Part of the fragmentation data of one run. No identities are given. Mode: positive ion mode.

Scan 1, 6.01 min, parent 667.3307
52.924|0.04
60.070|0.06
151.978|0.07
185.042|0.08
203.053|1.00
212.877|0.07
325.213|0.54
487.265|0.14
505.277|0.58
667.326|1.00

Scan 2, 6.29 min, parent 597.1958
69.907|0.02
137.060|0.02
185.095|0.03
283.136|0.02
287.038|0.16
289.053|0.67
309.149|0.25
316.109|0.04
331.130|1.00
597.194|0.44

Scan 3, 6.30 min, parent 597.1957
137.060|0.03
278.180|0.03
287.037|0.20
289.053|0.66
309.148|0.29
331.131|1.00
349.143|0.03
355.189|0.04
572.929|0.03
597.191|0.41

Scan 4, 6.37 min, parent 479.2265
85.029|0.01
113.024|0.01
159.029|0.01
303.050|0.38
351.105|0.13
405.152|0.01
479.225|1.00

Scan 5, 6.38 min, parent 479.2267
85.029|0.03
113.023|0.02
159.029|0.02
303.050|0.75
351.105|0.11
479.226|1.00

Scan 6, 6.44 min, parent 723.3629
267.091|0.05
285.101|0.32
303.112|0.21
495.226|1.00
516.405|0.02

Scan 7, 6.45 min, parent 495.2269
73.029|0.03
85.029|0.04
113.023|0.03
241.112|0.06
259.122|0.06
267.092|0.04
285.101|0.33
303.112|0.17
319.045|1.00
495.226|0.19

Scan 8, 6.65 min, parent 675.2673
91.868|0.07
97.064|0.07
277.103|0.08
429.375|0.08
483.762|0.08
516.699|0.08
516.912|0.09
644.258|0.13
657.257|0.12
675.265|1.00

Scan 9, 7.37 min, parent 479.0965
85.029|0.02
113.024|0.01
131.034|0.01
159.029|0.01
217.015|0.01
293.045|0.02
303.050|0.27
370.086|0.01
402.057|0.11
479.096|1.00

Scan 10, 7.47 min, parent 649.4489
59.050|0.03
177.088|0.91
193.120|0.37
207.099|0.47
223.130|1.00
253.141|0.60
269.173|0.10
283.151|0.04
299.182|0.09
369.225|0.05

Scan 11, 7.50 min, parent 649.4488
131.107|0.05
177.088|0.92
193.120|0.35
207.099|0.49
223.130|1.00
253.141|0.60
269.172|0.09
283.151|0.04
299.183|0.10
369.225|0.05

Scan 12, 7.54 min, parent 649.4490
59.050|0.04
131.107|0.05
177.088|1.00
193.120|0.36
207.099|0.57
223.130|0.99
253.141|0.62
269.172|0.09
299.183|0.08
369.225|0.05

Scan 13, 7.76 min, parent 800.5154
95.086|0.05
165.055|0.15
183.066|0.17
184.073|0.07
317.284|0.13
437.342|0.04
455.352|1.00
515.374|0.66
668.108|0.04
800.524|0.22

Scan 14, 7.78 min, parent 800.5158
81.071|0.03
95.086|0.03
165.055|0.13
183.065|0.17
184.073|0.04
317.284|0.12
437.342|0.05
455.352|1.00
515.374|0.59
800.516|0.14

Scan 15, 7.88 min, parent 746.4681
165.055|0.29
183.066|0.17
184.073|0.06
263.237|0.11
291.268|0.07
401.305|1.00
411.326|0.08
429.338|0.18
461.326|0.77
489.357|0.10

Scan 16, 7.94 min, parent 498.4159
137.008|0.03
153.004|0.18
155.019|0.18
171.014|1.00
194.030|0.05
221.103|0.06
223.118|0.14
239.113|0.33
391.306|0.18
475.400|0.29

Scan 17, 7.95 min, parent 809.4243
465.334|0.07
509.320|0.11
525.356|0.12
569.344|0.29
585.377|0.12
629.366|0.44
645.400|0.06
689.388|0.56
749.411|0.59
809.432|1.00

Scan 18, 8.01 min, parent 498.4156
153.003|0.19
155.019|0.19
171.014|1.00
194.030|0.05
221.102|0.07
223.118|0.15
239.113|0.37
391.306|0.21
407.301|0.03
475.400|0.35

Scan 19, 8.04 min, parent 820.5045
117.055|0.06
239.091|0.12
291.268|0.25
365.305|0.07
411.326|0.08
485.363|0.17
503.373|1.00
545.385|0.09
563.394|0.53
605.406|0.08

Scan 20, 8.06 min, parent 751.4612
251.089|0.07
311.110|0.26
371.131|0.29
403.316|0.03
511.334|0.04
527.368|0.03
571.361|0.08
631.412|0.23
691.441|0.37
751.459|1.00

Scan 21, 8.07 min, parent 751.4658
251.089|0.06
311.110|0.25
371.131|0.31
403.320|0.03
511.340|0.03
571.382|0.06
613.405|0.02
631.419|0.22
691.440|0.35
751.460|1.00

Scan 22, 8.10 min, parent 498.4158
153.003|0.17
155.019|0.18
171.014|1.00
194.030|0.05
221.102|0.07
223.118|0.13
239.113|0.36
391.306|0.20
407.300|0.03
475.400|0.31

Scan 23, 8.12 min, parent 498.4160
153.003|0.18
155.019|0.18
171.014|1.00
194.030|0.05
221.102|0.07
223.118|0.14
239.113|0.36
391.306|0.20
407.301|0.03
475.400|0.31

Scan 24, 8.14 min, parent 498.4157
137.008|0.03
153.003|0.18
155.019|0.18
171.014|1.00
194.030|0.05
221.102|0.06
223.118|0.14
239.113|0.36
391.306|0.20
475.400|0.29

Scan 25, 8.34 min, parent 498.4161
104.107|0.08
153.004|0.18
155.019|0.18
171.014|1.00
184.073|0.07
221.103|0.09
223.118|0.21
239.113|0.52
391.306|0.35
475.400|0.80

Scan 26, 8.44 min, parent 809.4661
184.073|0.03
297.095|0.07
317.285|0.02
357.116|0.19
569.385|0.05
629.401|0.20
689.425|0.37
749.316|0.04
749.445|0.58
809.465|1.00

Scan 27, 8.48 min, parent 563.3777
131.107|0.03
177.088|0.97
193.120|0.10
207.099|1.00
223.130|0.53
253.141|0.70
283.151|0.26
299.182|0.04
329.192|0.27
369.226|0.04

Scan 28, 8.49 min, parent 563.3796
59.050|0.04
131.107|0.05
177.088|1.00
193.120|0.13
207.099|0.98
223.130|0.55
253.141|0.77
283.151|0.26
299.182|0.06
329.194|0.27

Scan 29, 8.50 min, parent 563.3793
131.107|0.06
177.089|0.90
193.119|0.11
207.099|1.00
223.130|0.44
253.141|0.74
283.151|0.28
299.183|0.03
329.194|0.19
369.223|0.05

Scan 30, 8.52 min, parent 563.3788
59.050|0.03
177.088|0.76
193.120|0.09
207.099|1.00
223.130|0.49
253.141|0.56
283.151|0.24
299.183|0.05
329.194|0.23
369.224|0.06

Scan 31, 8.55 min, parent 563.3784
177.088|0.94
193.120|0.11
207.099|1.00
223.130|0.56
253.141|0.76
283.151|0.24
299.183|0.05
329.194|0.26
334.383|0.05
369.227|0.04

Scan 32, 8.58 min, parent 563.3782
82.921|0.05
177.088|0.99
193.119|0.08
207.099|1.00
223.130|0.43
253.141|0.71
283.152|0.29
299.181|0.04
329.193|0.27
369.225|0.06

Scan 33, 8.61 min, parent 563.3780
177.088|1.00
193.120|0.08
207.099|0.94
223.130|0.41
253.141|0.78
283.151|0.21
299.183|0.08
329.191|0.27
369.225|0.06
422.221|0.06

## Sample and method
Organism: Betula populifolia
Mass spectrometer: Orbitrap Fusion
Setting: botanical garden, adult live plants
Material: leaf
Project: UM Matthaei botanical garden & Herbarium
